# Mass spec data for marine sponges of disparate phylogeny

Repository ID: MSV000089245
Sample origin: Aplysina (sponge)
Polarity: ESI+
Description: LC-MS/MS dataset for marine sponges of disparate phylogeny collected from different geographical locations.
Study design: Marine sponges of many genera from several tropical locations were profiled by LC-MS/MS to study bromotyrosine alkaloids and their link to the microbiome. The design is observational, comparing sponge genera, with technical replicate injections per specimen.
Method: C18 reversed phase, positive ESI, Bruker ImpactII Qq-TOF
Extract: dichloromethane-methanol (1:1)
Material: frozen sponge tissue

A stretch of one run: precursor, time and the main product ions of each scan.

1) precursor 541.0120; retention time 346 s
539.0248:20, 538.0084:7, 507.9817:4, 506.9814:17, 505.9791:50, 320.8643:3, 294.8848:3, 157.1118:34, 124.0529:17, 123.0770:12, 122.0739:100, 115.0892:5, 110.0738:15, 98.0626:15, 80.0515:11

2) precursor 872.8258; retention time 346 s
439.9269:5, 438.9245:33, 437.9299:10, 436.9263:84, 435.9326:6, 434.9284:35, 395.9370:4, 394.9338:36, 393.9392:14, 392.9355:100, 391.9397:5, 390.9375:47, 333.9159:6, 331.9185:17, 329.9203:9, 321.9151:7, 319.9171:19, 317.9190:8, 314.0170:5, 312.0175:4, 303.9212:7, 293.8995:5, 291.8854:11, 289.8877:5, 252.9971:6, 250.9993:7, 171.0720:5, 100.0417:4

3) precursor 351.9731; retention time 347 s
349.9849:92, 294.9059:44, 293.9111:10, 292.9077:100, 291.9136:4, 290.9098:45, 279.8818:36, 278.8872:7, 277.8838:82, 276.8892:4, 275.8859:38, 214.9906:6, 213.9871:80, 212.9921:9, 211.9889:83, 198.9631:14, 196.9650:16, 170.9677:3, 168.9693:4, 133.0686:5, 118.0448:11

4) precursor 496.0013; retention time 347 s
494.0179:50, 319.8836:4, 296.8849:6, 294.8872:12, 292.8894:7, 280.8712:9, 278.8745:5, 229.9462:3, 227.9490:5, 200.1197:10, 158.1156:6, 157.1126:100, 140.0860:4, 131.1328:5, 115.0899:15, 114.1062:6, 100.0901:5, 99.0665:3, 98.0631:54, 97.0792:8, 87.0823:6, 72.0832:8

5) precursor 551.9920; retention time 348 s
550.0211:10, 521.9821:13, 520.9812:8, 519.9839:30, 518.9967:6, 517.9969:31, 499.9560:7, 294.8871:10, 213.1042:9, 208.0892:8, 206.0732:6, 181.0773:32, 179.0617:9, 167.0976:6, 155.0975:6, 140.0854:10, 139.0730:6, 138.0701:100, 137.0930:6, 136.0907:73, 136.0547:19, 124.0909:12, 124.0547:7, 122.0750:9, 111.0591:6, 110.0747:8, 96.0477:6, 68.0520:6

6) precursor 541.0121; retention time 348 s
539.0253:7, 538.0125:6, 506.9859:18, 505.9828:51, 157.1127:10, 124.0541:25, 123.0778:13, 122.0748:100, 110.0746:14, 98.0632:6, 80.0519:9

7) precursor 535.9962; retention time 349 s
505.9795:15, 504.9846:6, 503.9816:33, 502.9867:3, 501.9836:16, 152.0853:4, 124.0533:5, 123.0769:7, 122.0741:100, 110.0739:16, 80.0516:13

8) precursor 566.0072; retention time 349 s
564.0094:3, 536.9934:4, 535.9915:23, 534.9955:11, 533.9936:50, 532.9982:5, 531.9952:24, 294.8856:5, 278.8897:7, 276.8918:4, 222.1032:13, 197.0712:4, 196.0955:4, 195.0922:49, 169.1124:5, 168.0804:4, 153.0881:7, 152.0852:100, 151.0767:4, 150.0697:6, 140.0845:5, 139.0768:4, 138.0696:3, 136.0899:3, 122.0738:4, 111.0581:4, 100.0532:5, 96.0471:8

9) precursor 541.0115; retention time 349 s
539.0212:5, 538.0090:5, 506.9828:18, 505.9795:50, 157.1115:5, 124.0533:12, 123.0771:12, 122.0740:100, 110.0739:13, 98.0626:3, 80.0517:11

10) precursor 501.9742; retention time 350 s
499.9974:21, 498.9968:65, 473.9696:3, 471.9725:10, 424.0697:4, 294.8855:6, 292.8874:10, 282.8688:9, 278.8912:3, 229.9454:5, 210.1031:3, 194.1076:5, 168.0993:4, 167.0962:56, 158.1145:4, 157.1117:39, 141.1164:14, 125.0929:7, 124.0896:100, 124.0534:3, 123.0781:5, 122.0740:93, 115.0892:4, 110.0739:31, 98.0627:15, 97.0657:13, 96.0580:27, 80.0514:10

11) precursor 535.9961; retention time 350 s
505.9803:16, 504.9854:7, 503.9822:34, 502.9875:4, 501.9840:16, 123.0770:7, 122.0741:100, 110.0739:15, 80.0517:12

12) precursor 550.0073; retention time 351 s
548.0235:5, 520.9781:6, 519.9840:20, 518.9947:8, 517.9960:33, 516.0001:14, 515.9664:7, 500.9589:5, 499.9519:5, 294.8859:10, 292.8870:5, 208.0877:6, 206.0724:6, 181.0761:19, 179.0968:6, 179.0607:9, 167.0968:11, 153.0810:7, 138.0694:56, 137.0927:9, 136.0900:100, 136.0536:19, 134.0745:4, 124.0899:14, 124.0536:7, 122.0740:7, 110.0744:9, 94.0676:8

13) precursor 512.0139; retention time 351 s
510.0293:100, 508.9982:44, 464.9597:14, 452.9595:5, 335.9512:6, 296.8842:17, 294.8859:33, 292.8879:5, 278.8900:5, 214.1350:6, 171.1279:34, 170.0597:5, 168.0992:5, 167.0965:21, 157.1121:25, 145.1481:9, 129.1052:7, 128.1220:5, 125.0931:5, 124.0900:13, 124.0536:14, 122.0746:11, 114.1058:7, 112.0784:11, 100.0782:11, 98.0629:14, 96.0579:5, 86.0988:10

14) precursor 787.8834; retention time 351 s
354.9828:5, 353.9798:36, 352.9844:12, 351.9816:100, 350.9862:8, 349.9835:42, 292.9062:10, 290.9077:4, 152.1217:4

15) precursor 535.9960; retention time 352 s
505.9827:15, 504.9866:6, 503.9845:32, 502.9886:3, 501.9864:15, 152.0859:3, 123.0777:7, 122.0747:100, 110.0745:15, 80.0522:13

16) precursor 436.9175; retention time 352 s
394.9363:42, 393.9417:13, 392.9377:100, 391.9417:5, 390.9403:39, 331.9203:11, 321.9169:6, 319.9192:13, 317.9213:7, 303.9241:6, 294.8903:5, 293.8871:7, 292.8906:5, 291.8878:16, 289.8890:6, 252.9988:8, 251.9924:6, 251.0004:10, 249.9932:6, 240.9992:10, 239.0004:11, 225.0026:16, 223.0050:16, 172.0804:8, 171.0725:8, 170.0644:6, 144.0848:7, 100.0787:14

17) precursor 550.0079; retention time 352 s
548.0264:5, 519.9861:15, 518.9807:7, 517.9978:29, 517.9714:20, 516.9969:5, 516.0005:15, 515.9683:9, 500.9614:8, 499.9564:5, 294.8870:10, 208.0880:5, 206.0730:7, 181.0770:15, 179.0978:6, 179.0610:13, 167.0970:19, 153.0811:9, 138.0699:42, 137.0935:8, 136.0905:100, 136.0540:28, 134.0755:6, 124.0903:19, 124.0539:12, 110.0744:10, 94.0681:13, 68.0523:5

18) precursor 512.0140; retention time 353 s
510.0311:100, 508.9942:24, 477.9507:7, 464.9610:20, 462.9637:10, 452.9603:8, 450.9640:5, 335.9519:5, 319.8831:6, 296.8848:12, 294.8872:26, 278.8927:4, 214.1360:6, 171.1287:34, 167.0970:29, 157.1125:14, 145.1486:7, 129.1058:4, 124.0901:14, 124.0539:23, 123.0774:6, 122.0748:13, 114.1059:7, 112.0790:15, 100.0789:16, 98.0629:14, 96.0586:6, 86.0991:6

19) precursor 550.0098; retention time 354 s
519.9868:13, 518.9948:6, 517.9948:28, 515.9983:14, 515.9636:6, 500.9582:5, 294.8854:7, 292.8876:4, 206.0718:5, 181.0757:11, 179.0967:5, 179.0602:7, 167.0963:6, 153.0800:5, 151.0645:4, 138.0691:33, 137.0926:7, 136.0899:100, 136.0533:19, 134.0744:4, 124.0897:13, 124.0534:9, 110.0737:7, 94.0674:10, 80.0518:5, 68.0516:4

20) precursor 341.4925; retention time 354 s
339.9611:7, 338.9495:7, 337.9468:52, 336.9518:11, 335.9487:100, 334.9542:7, 333.9508:50, 322.9224:11, 320.9242:17, 319.9959:12, 318.9978:36, 318.9266:9, 317.9987:40, 317.0001:12, 311.9816:7, 310.9817:9, 294.8854:10, 273.0480:29, 271.0492:30, 242.0043:18, 240.0069:19, 135.0710:14, 86.0620:18

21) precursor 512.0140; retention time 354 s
510.0277:100, 509.9895:13, 508.9840:37, 477.9467:7, 464.9590:14, 462.9612:8, 452.9558:7, 430.1011:8, 319.8795:6, 296.8832:12, 294.8849:24, 278.8897:6, 214.1348:7, 171.1277:42, 168.0995:11, 167.0961:51, 157.1116:15, 145.1482:6, 129.1051:6, 124.0895:22, 124.0532:22, 122.0739:13, 112.0784:16, 110.0738:7, 100.0778:19, 98.0625:12, 96.0579:8, 86.0986:6

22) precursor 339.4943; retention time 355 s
337.9476:40, 336.9533:10, 335.9484:100, 334.9534:6, 333.9505:52, 322.9238:7, 320.9259:16, 318.9970:35, 318.9270:9, 317.9986:30, 317.0570:6, 316.9997:13, 311.9798:6, 310.9805:11, 309.9817:5, 294.8862:7, 278.8904:9, 273.0477:24, 272.0526:5, 271.0497:27, 257.0292:5, 242.0043:16, 240.0064:19, 213.9880:6, 199.9686:6, 175.1025:6, 135.0706:13, 86.0625:18

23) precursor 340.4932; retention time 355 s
338.9496:6, 337.9460:49, 336.9509:13, 335.9472:100, 334.9526:6, 333.9495:46, 322.9230:8, 320.9243:15, 319.9951:11, 318.9960:30, 318.9255:10, 317.9971:31, 316.9986:9, 311.9776:6, 310.9797:5, 294.8844:7, 280.8877:5, 273.0471:23, 271.0484:23, 257.0282:6, 255.0301:7, 242.0039:21, 240.0053:21, 213.9865:8, 199.9683:7, 175.1023:5, 135.0703:14, 86.0617:17

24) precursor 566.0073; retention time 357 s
536.9894:4, 535.9861:22, 534.9908:9, 533.9876:46, 532.9932:5, 531.9897:24, 294.8825:4, 278.8875:6, 222.1013:12, 196.0932:4, 195.0901:48, 169.1103:4, 153.0867:8, 152.0837:100, 151.0756:4, 150.1045:3, 140.0835:6, 139.0756:4, 111.0570:5, 96.0458:10

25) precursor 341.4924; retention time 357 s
339.9593:8, 338.9485:6, 337.9445:43, 336.9501:11, 335.9465:100, 334.9509:5, 333.9489:46, 322.9211:8, 320.9234:15, 319.9929:13, 319.0517:5, 318.9947:31, 318.9243:7, 317.9959:33, 317.0525:6, 316.9970:10, 311.9765:5, 310.9782:6, 273.0460:28, 271.0479:25, 257.0265:5, 255.0272:5, 242.0037:17, 240.0051:17, 213.9866:7, 175.1007:5, 135.0699:15, 86.0617:21

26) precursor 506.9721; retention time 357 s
506.9770:43, 504.9784:21, 503.9832:6, 474.9838:3, 473.9648:6, 294.8828:10, 292.8841:6, 171.1260:15, 170.0581:6, 168.0977:8, 167.0946:100, 145.1469:4, 141.1155:3, 129.1039:4, 125.0906:3, 124.0887:47, 124.0523:10, 123.0758:6, 122.0729:80, 120.0827:3, 112.0777:6, 110.0729:13, 96.0572:16, 80.0507:6

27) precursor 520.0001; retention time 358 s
518.0097:58, 517.9628:14, 516.9812:6, 489.9650:8, 488.9995:6, 487.9783:7, 296.8811:7, 294.8824:16, 292.8843:10, 278.8874:7, 224.1173:16, 208.1220:9, 206.0694:6, 182.1131:9, 181.1108:85, 181.0743:15, 167.0953:35, 155.1306:18, 138.1043:100, 138.0680:43, 136.0886:51, 136.0522:9, 125.0900:6, 124.0885:77, 122.0726:17, 111.0806:49, 110.0729:45, 96.0571:10

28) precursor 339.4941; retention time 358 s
337.9459:34, 336.9491:13, 335.9461:100, 334.9509:7, 333.9481:48, 322.9211:7, 320.9234:17, 319.0515:6, 318.9943:26, 318.9243:8, 317.9964:24, 317.0531:6, 316.9970:12, 311.9780:9, 310.9787:8, 309.9802:5, 294.8837:7, 278.8872:8, 273.0458:23, 271.0480:24, 255.0296:6, 242.0029:17, 240.0041:19, 213.9863:6, 199.9675:6, 175.1010:5, 135.0695:15, 86.0614:16

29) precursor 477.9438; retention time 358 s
433.9586:6, 416.9329:5, 349.8726:7, 347.8738:13, 319.8784:6, 296.8810:45, 295.8870:7, 294.8830:100, 293.8892:5, 292.8846:44, 184.0746:29, 172.9440:6, 157.0630:9, 140.0838:11, 138.0681:6, 128.0724:6, 124.0891:6, 123.0569:41, 122.0725:8, 114.0563:10, 96.0457:9, 95.0620:9, 84.0820:6, 70.0668:8

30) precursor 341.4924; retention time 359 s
339.9575:8, 337.9413:50, 336.9468:10, 335.9431:100, 333.9459:45, 322.9185:10, 320.9198:15, 319.9913:14, 318.9929:29, 318.9202:8, 317.9932:35, 316.9951:7, 310.9755:7, 296.8780:7, 294.8811:7, 273.0438:26, 271.0457:27, 242.0007:18, 240.0031:22, 135.0678:14, 86.0610:20

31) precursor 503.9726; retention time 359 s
503.9738:17, 501.9750:8, 171.1243:4, 167.0933:18, 124.0876:12, 123.0751:7, 122.0718:100, 110.0720:8, 96.0563:6, 80.0501:10

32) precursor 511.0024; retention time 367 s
511.0015:50, 509.0043:26, 508.0183:8, 507.9816:4, 335.9416:5, 296.8753:6, 294.8787:18, 292.8803:7, 280.8629:3, 278.8821:4, 172.1264:8, 171.1235:100, 145.1438:3, 129.1022:9, 122.0710:4, 116.0701:3, 112.0754:23, 86.0971:4

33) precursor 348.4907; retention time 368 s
337.9398:3, 335.9420:9, 333.9441:6, 326.9880:8, 325.9897:8, 324.9902:3, 292.8991:52, 291.9041:9, 290.9010:100, 278.8814:3, 277.8755:40, 276.8810:6, 275.8776:70, 273.0413:5, 271.0433:4, 213.9808:21, 212.9845:8, 211.9828:88, 198.9565:3, 196.9589:13, 181.9724:4, 168.9636:3, 135.0666:5, 134.0592:3, 133.0649:5, 118.0412:5, 110.0715:6

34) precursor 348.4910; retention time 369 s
337.9400:12, 335.9420:29, 333.9430:15, 326.9882:20, 325.9893:22, 324.9897:8, 299.0216:8, 297.0230:9, 292.8993:61, 291.9045:11, 290.9013:100, 278.8829:7, 277.8764:43, 276.8824:8, 275.8777:74, 273.0421:12, 271.0436:14, 241.9999:6, 240.0020:8, 218.1051:7, 213.9819:27, 211.9830:99, 196.9593:14, 175.0985:6, 135.0675:10, 134.0602:12, 118.0416:7, 110.0719:12

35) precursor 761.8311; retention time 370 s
761.8297:100, 759.8315:67, 438.9518:19, 437.9574:7, 436.9526:51, 434.9549:20, 408.9223:7, 393.8945:10, 392.9453:37, 391.9496:15, 391.8950:27, 390.9474:94, 389.8979:9, 388.9490:41, 327.8828:10, 325.8846:31, 323.8867:14, 307.9112:12, 294.8789:8, 282.8600:7, 280.8625:18, 278.8648:8, 246.9657:7, 229.9392:22, 227.9415:21, 202.9521:18, 200.9542:19, 184.0734:25

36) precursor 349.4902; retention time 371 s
337.9392:15, 335.9416:38, 333.9432:18, 327.9863:10, 326.9883:31, 325.9884:32, 324.9899:10, 299.0207:10, 297.0223:9, 294.9609:8, 292.8991:100, 290.9008:58, 278.8835:10, 277.8756:83, 275.8777:46, 273.0417:18, 271.0433:17, 241.9998:9, 240.0017:9, 218.1044:12, 213.9812:51, 211.9826:85, 198.9577:9, 196.9594:15, 135.0675:14, 134.0598:17, 118.0411:9, 110.0715:12

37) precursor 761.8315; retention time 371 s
761.8295:100, 759.8314:67, 438.9512:22, 437.9558:9, 436.9523:58, 434.9551:25, 393.8928:9, 392.9450:38, 391.9496:11, 391.8944:22, 390.9468:100, 389.9519:7, 389.8968:10, 388.9491:36, 327.8828:13, 325.8842:34, 323.8858:14, 307.9101:7, 282.8600:8, 280.8626:15, 278.8655:9, 246.9651:6, 244.9677:8, 229.9391:20, 227.9412:22, 202.9518:18, 200.9536:20, 184.0730:9

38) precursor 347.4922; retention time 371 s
337.9388:31, 335.9411:99, 333.9434:42, 326.9873:81, 325.9887:85, 324.9906:29, 319.0467:18, 317.9718:19, 317.0493:18, 299.0209:22, 297.0224:21, 294.9620:19, 292.8987:27, 290.9015:100, 278.8832:16, 277.8763:39, 275.8776:85, 273.0414:40, 271.0439:46, 241.9994:18, 240.0019:20, 218.1051:24, 213.9835:31, 212.9793:16, 211.9825:91, 135.0668:29, 134.0598:43, 110.0709:27

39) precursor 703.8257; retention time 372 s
703.8242:100, 701.8263:67, 674.8344:7, 672.8372:5, 381.9481:3, 380.9453:23, 379.9500:8, 378.9470:66, 376.9497:25, 365.9171:5, 327.8824:14, 326.8886:3, 325.8842:36, 323.8863:14, 294.8788:4, 292.8809:4, 282.8614:3, 280.8627:10, 278.8668:4, 246.9657:10, 245.9590:4, 244.9675:10, 243.9599:4, 229.9392:28, 228.9337:3, 227.9412:30, 202.9523:28, 200.9540:31

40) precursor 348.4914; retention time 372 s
337.9392:36, 335.9406:81, 333.9429:38, 326.9871:56, 325.9883:72, 324.9899:26, 319.0466:17, 317.0485:18, 299.0208:22, 297.0227:28, 292.8985:63, 290.9008:86, 279.8733:21, 278.8811:20, 277.8754:61, 275.8778:64, 273.0412:37, 271.0431:36, 241.9993:22, 240.0012:22, 218.1046:29, 215.9832:17, 213.9827:40, 212.9808:21, 211.9827:100, 135.0667:33, 134.0596:47, 110.0711:20

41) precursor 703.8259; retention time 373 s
703.8235:100, 701.8253:61, 674.8329:11, 672.8354:11, 656.8213:4, 381.9471:3, 380.9450:22, 379.9497:7, 378.9465:62, 377.9500:4, 376.9484:23, 365.9151:5, 363.9182:3, 327.8825:12, 326.8857:4, 325.8840:32, 323.8864:12, 294.8783:5, 280.8630:10, 278.8667:3, 246.9651:10, 245.9587:3, 244.9672:9, 243.9599:4, 229.9388:25, 227.9406:24, 202.9519:25, 200.9537:29

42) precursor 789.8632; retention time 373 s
789.8606:55, 787.8625:29, 760.8724:4, 758.8721:4, 467.9831:7, 466.9810:39, 465.9872:17, 464.9836:100, 463.9886:10, 462.9852:45

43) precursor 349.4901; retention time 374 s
337.9399:24, 335.9418:64, 333.9436:31, 327.9861:18, 326.9874:44, 325.9887:44, 324.9891:17, 299.0210:18, 297.0230:17, 295.9600:13, 292.8992:100, 290.9005:63, 278.8822:15, 277.8756:79, 275.8781:39, 273.0414:33, 271.0434:32, 241.9995:12, 240.0020:16, 218.1049:15, 213.9816:52, 211.9829:86, 203.1058:16, 198.9577:12, 196.9599:15, 135.0680:22, 134.0602:31, 110.0709:16

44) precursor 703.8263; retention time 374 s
703.8235:100, 701.8259:67, 674.8340:15, 672.8362:13, 670.8378:4, 656.8222:5, 654.8260:4, 380.9451:28, 379.9485:8, 378.9467:69, 377.9520:4, 376.9490:28, 365.9154:3, 327.8819:10, 325.8841:24, 323.8864:9, 294.8779:7, 292.8806:5, 282.8598:5, 280.8630:11, 278.8667:5, 246.9655:6, 244.9677:8, 243.9597:3, 229.9390:21, 227.9414:23, 202.9519:21, 200.9541:22

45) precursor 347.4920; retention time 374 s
337.9395:33, 335.9414:100, 333.9438:48, 329.1958:25, 326.9884:68, 325.9889:81, 324.9903:24, 319.0470:20, 317.0500:22, 297.0229:25, 295.9595:24, 294.9611:24, 290.9010:64, 278.8823:19, 277.8763:36, 275.8779:51, 273.0413:37, 271.0432:61, 241.9990:19, 240.0023:21, 218.1053:26, 213.9829:25, 212.9794:20, 211.9822:61, 203.1065:20, 135.0670:35, 134.0600:41, 110.0708:26

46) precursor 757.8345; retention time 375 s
757.8337:51, 713.8254:9, 438.9507:8, 436.9529:40, 434.9542:44, 408.9220:12, 406.9235:12, 393.8941:8, 392.9455:19, 391.9502:10, 391.8947:52, 390.9471:100, 389.9523:13, 389.8967:49, 388.9492:98, 363.8633:9, 361.8657:7, 325.8839:14, 323.8868:15, 307.9103:9, 305.9113:10, 282.9471:12, 280.8632:25, 278.8645:27, 229.9391:11, 227.9413:27, 200.9543:12, 184.0735:15

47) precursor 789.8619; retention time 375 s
789.8603:61, 787.8625:39, 760.8709:4, 467.9851:6, 466.9823:40, 465.9865:17, 464.9838:100, 463.9878:7, 462.9864:42, 102.0548:6

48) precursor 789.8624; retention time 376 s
789.8610:58, 787.8633:34, 467.9872:5, 466.9823:38, 465.9880:19, 464.9846:100, 463.9909:7, 462.9858:40, 294.8784:4

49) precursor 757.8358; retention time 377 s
757.8340:50, 713.8251:8, 436.9536:36, 434.9546:36, 408.9224:12, 406.9230:12, 393.8925:9, 392.9454:18, 391.9484:9, 391.8952:44, 390.9468:91, 389.9520:14, 389.8965:52, 388.9491:100, 363.8631:9, 361.8662:9, 325.8856:8, 323.8859:9, 307.9099:11, 305.9119:9, 282.9464:17, 280.8628:27, 278.8646:25, 229.9400:8, 227.9408:26, 200.9534:12, 184.0726:19, 104.1069:11

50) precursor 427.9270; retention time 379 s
427.9252:100, 425.9724:22, 294.8778:4, 278.8818:4, 117.0780:10, 102.0550:35

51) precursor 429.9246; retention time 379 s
429.9224:100, 427.9670:4, 427.9246:40, 117.0777:7, 102.0545:28
